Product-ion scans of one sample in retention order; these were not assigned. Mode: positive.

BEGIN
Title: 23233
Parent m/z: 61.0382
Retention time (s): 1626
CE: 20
MZ I
42.2397 529
43.9817 999
END

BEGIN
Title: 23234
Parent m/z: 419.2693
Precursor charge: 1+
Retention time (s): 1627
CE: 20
MZ I
68.0240 955
99.0979 132
116.0258 338
135.9327 132
230.2486 132
242.7487 132
282.7409 132
315.2996 132
343.1732 132
348.0411 132
356.8839 367
367.8042 132
374.7058 132
419.2686 999
END

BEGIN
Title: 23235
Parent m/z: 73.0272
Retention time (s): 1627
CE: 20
MZ I
42.9866 161
55.9332 999
56.6693 161
61.3727 161
64.4845 161
67.4355 161
70.0521 161
END

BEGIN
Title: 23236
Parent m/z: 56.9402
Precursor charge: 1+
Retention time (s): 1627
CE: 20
MZ I
43.1537 360
43.3522 360
43.5179 360
45.9055 360
47.4171 360
56.9408 999
END

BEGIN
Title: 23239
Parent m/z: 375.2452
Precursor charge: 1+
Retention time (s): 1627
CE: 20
MZ I
44.0483 27
133.1002 158
147.8448 27
167.8093 27
183.1545 27
201.8484 27
348.9008 27
356.9832 94
362.8684 27
375.2440 999
END

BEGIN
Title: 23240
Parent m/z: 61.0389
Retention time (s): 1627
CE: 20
MZ I
48.5647 999
END

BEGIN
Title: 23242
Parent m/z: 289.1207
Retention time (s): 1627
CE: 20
MZ I
44.0671 204
56.0476 999
131.0517 204
148.9882 908
152.9253 204
155.9096 204
159.0179 204
163.1433 794
260.1853 204
277.1031 204
END

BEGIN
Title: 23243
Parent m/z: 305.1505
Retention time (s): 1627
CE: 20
MZ I
89.8937 127
95.0808 127
111.1402 127
147.1309 127
177.1885 127
184.1002 127
220.1781 647
230.1842 127
300.6761 127
305.1516 999
END

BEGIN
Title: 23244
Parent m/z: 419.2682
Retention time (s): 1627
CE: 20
MZ I
49.9168 64
100.0483 64
139.8305 64
141.9910 64
164.8458 64
167.0324 64
187.9454 460
227.0000 64
239.9598 453
246.0239 64
248.0793 64
321.2019 347
334.8391 64
354.9784 234
359.2139 347
380.9811 64
408.9199 64
419.2673 999
END

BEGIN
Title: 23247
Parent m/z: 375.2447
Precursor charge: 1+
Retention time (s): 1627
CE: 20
MZ I
127.0275 25
145.9171 25
146.8298 25
154.9847 25
163.0868 25
238.9040 113
266.9572 62
267.2758 25
295.8635 141
304.1418 25
315.2271 25
375.2442 999
END

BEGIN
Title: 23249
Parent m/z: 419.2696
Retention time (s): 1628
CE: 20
MZ I
48.0110 219
86.8942 219
142.8952 219
145.9608 219
230.9766 219
238.1400 219
331.7373 219
353.9302 219
362.8984 219
369.4489 219
383.2977 219
390.8426 219
390.9421 219
402.1592 219
419.2703 999
END

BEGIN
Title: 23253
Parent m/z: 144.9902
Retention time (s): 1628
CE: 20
MZ I
40.9685 999
60.0099 346
91.8715 346
137.1228 346
END

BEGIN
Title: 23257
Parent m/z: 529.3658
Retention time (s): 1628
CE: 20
MZ I
110.9448 237
117.0683 789
149.0950 999
197.8402 237
211.1263 736
231.9520 789
319.2582 237
335.2073 237
377.0400 237
403.2281 841
406.4192 237
409.2856 605
415.7882 237
418.1381 789
424.9695 552
426.8910 342
481.8523 237
509.8839 237
END

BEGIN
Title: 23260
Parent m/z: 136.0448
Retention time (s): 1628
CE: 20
MZ I
40.3671 999
41.5439 999
42.6041 999
45.3703 999
55.3261 999
61.8958 999
63.4624 999
68.6881 999
69.9679 999
74.6070 999
78.2841 999
83.8131 999
94.6246 999
END

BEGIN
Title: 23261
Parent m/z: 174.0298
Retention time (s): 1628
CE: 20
MZ I
55.9335 999
61.8958 155
71.0661 155
101.0997 155
143.1207 155
144.1567 155
149.8505 155
159.8434 155
162.1888 155
END

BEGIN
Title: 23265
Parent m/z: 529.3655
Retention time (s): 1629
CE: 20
MZ I
41.0371 828
47.9119 128
62.0618 999
71.1058 128
83.9512 128
133.0851 657
165.0356 128
166.1986 128
212.0426 128
220.9175 128
223.0552 414
261.8924 614
282.9735 128
292.2568 500
312.7595 128
325.8806 128
341.3123 128
403.2283 557
423.8746 128
440.8106 271
490.6554 128
492.2373 128
492.5442 128
END

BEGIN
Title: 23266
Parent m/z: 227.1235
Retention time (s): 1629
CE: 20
MZ I
45.0330 999
86.8679 170
90.0875 170
104.1038 170
206.8564 170
END

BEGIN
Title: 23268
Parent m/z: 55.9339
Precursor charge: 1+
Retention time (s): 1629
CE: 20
MZ I
51.6642 333
55.9344 999
END

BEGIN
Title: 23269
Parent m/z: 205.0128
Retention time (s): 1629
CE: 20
MZ I
41.3779 999
49.3411 999
49.3753 999
62.1161 999
94.0903 999
112.4864 999
119.8030 999
147.3445 999
154.8869 999
END

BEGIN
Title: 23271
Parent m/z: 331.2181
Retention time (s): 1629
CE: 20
MZ I
42.9578 62
44.9563 62
55.9330 583
57.0677 375
69.0689 319
93.9927 62
94.1116 62
114.9566 257
131.9418 111
149.9277 250
168.9205 250
169.9209 229
186.9342 305
196.9635 62
199.8459 62
209.9602 423
227.9335 153
245.2553 62
292.8729 62
304.7835 62
313.9914 319
314.0782 222
331.2177 999
END

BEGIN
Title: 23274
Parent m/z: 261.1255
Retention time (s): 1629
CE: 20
MZ I
63.8901 176
111.9403 176
127.0521 999
146.8943 685
168.0007 176
187.0764 176
224.9445 176
261.1281 744
END

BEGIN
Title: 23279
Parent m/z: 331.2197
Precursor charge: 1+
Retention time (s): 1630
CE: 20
MZ I
43.0536 999
128.0748 108
130.9745 662
137.1284 541
138.0944 108
141.1569 108
150.9106 108
165.8984 397
169.9344 144
174.0314 614
177.9256 265
201.9266 108
207.7752 108
227.9479 578
252.0482 470
272.0734 385
273.8475 108
314.2675 337
331.2215 710
END

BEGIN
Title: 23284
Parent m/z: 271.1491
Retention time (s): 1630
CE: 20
MZ I
74.9087 214
93.0672 999
132.9026 619
180.0115 214
263.3130 214
END

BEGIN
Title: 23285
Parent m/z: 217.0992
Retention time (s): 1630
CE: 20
MZ I
55.9328 291
56.9403 490
104.9422 999
113.9481 164
121.8728 164
177.1028 164
207.0011 164
217.0992 563
END

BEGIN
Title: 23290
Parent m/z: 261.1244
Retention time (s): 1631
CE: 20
MZ I
53.0393 917
56.9429 671
71.9461 999
93.9775 147
100.9433 147
111.0106 606
131.0009 770
187.9243 147
204.9935 147
235.9839 147
255.1194 147
261.1271 442
END

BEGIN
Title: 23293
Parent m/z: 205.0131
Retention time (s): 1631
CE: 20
MZ I
78.9168 145
84.0896 145
90.9099 145
103.0257 145
123.0730 145
127.9041 145
130.1643 145
140.0834 145
152.1139 145
152.1372 145
175.1192 145
181.0080 999
201.8797 387
END

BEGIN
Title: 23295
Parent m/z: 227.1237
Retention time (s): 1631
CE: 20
MZ I
51.9399 920
81.0024 237
91.0522 999
96.9364 946
171.9267 237
END

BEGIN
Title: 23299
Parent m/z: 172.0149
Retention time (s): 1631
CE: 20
MZ I
53.9668 999
56.0180 999
90.9548 999
138.9991 999
END

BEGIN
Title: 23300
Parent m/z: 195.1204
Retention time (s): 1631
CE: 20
MZ I
45.0447 999
55.9795 566
68.1006 150
91.0568 150
98.0572 916
107.0465 733
119.0747 150
140.9180 150
147.0775 150
END

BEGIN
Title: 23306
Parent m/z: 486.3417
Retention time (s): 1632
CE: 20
MZ I
47.9805 147
63.9303 147
70.9694 147
71.0846 999
130.8934 147
165.0825 606
177.0901 950
207.0011 147
220.9175 147
251.1983 147
269.8206 147
287.8118 410
293.1042 147
351.2504 147
373.4473 147
380.1931 147
416.3011 147
438.5250 164
445.3098 328
469.8458 147
486.3379 360
END

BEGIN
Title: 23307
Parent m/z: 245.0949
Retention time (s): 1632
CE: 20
MZ I
60.9744 225
84.9826 225
87.0819 225
97.9839 225
148.0359 225
157.9553 225
238.9946 225
245.0924 999
END

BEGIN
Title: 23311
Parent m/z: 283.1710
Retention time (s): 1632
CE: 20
MZ I
45.0327 999
46.0280 192
47.7728 35
55.0550 98
57.0681 396
73.0298 243
73.0636 184
80.4742 35
100.9054 35
111.0789 137
118.3623 35
119.9802 161
128.9050 35
131.8229 35
140.3663 35
150.1046 35
150.2279 35
169.0699 35
176.6993 35
178.5027 35
259.6329 35
END

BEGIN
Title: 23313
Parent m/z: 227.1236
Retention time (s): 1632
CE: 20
MZ I
45.0342 666
53.0377 770
96.9412 187
163.1671 187
177.0045 187
195.2467 187
208.9523 999
209.9058 187
END

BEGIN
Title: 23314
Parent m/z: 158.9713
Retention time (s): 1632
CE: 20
MZ I
43.0299 204
44.0431 204
55.9331 999
56.9420 795
70.9573 954
112.8551 204
135.9089 204
138.1850 204
END

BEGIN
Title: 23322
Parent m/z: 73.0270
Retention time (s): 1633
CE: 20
MZ I
43.9086 473
56.7910 999
58.9637 473
END

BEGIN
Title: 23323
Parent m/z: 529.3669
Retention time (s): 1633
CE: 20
MZ I
40.9614 473
71.0849 666
125.0758 158
165.0840 158
177.1108 964
191.1093 158
196.0249 158
196.8576 158
294.1870 158
315.1746 981
354.2319 158
381.2879 193
403.2220 999
413.8163 158
420.4354 158
424.6548 158
451.3514 911
466.0378 158
522.0724 158
END

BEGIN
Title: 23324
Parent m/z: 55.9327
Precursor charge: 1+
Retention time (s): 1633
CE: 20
MZ I
53.9298 107
55.9336 999
END

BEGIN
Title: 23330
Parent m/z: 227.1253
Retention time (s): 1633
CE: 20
MZ I
40.9684 147
76.0557 147
81.0677 999
92.0556 328
148.0015 147
190.8903 590
218.1788 147
END

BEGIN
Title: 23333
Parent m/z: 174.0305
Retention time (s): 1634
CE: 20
MZ I
44.0478 999
44.8552 529
46.2811 529
48.4355 529
53.4864 529
64.2424 529
67.3426 529
70.0916 529
72.8124 529
89.1918 529
89.6822 529
100.6245 529
101.6298 529
109.6227 529
125.7817 529
139.2957 529
160.4322 529
171.6877 529
END

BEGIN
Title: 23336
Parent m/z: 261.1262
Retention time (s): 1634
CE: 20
MZ I
65.9849 219
84.9621 804
119.8443 219
123.9271 219
184.9884 219
194.8978 853
228.1381 219
237.7521 219
257.9237 219
261.1242 999
END

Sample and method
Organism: Homo sapiens
Acquired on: Bruker TIMS tof MS
Material: urine
Extract: untreated raw urine
Sample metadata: chromatography: Reversed phase; Bruker Intensity Solo 1.8 C18-2 (2.1 × 100 mm 1.8 μm 90 Å); sample source: Urine; factor: Metabolite peak Area
Data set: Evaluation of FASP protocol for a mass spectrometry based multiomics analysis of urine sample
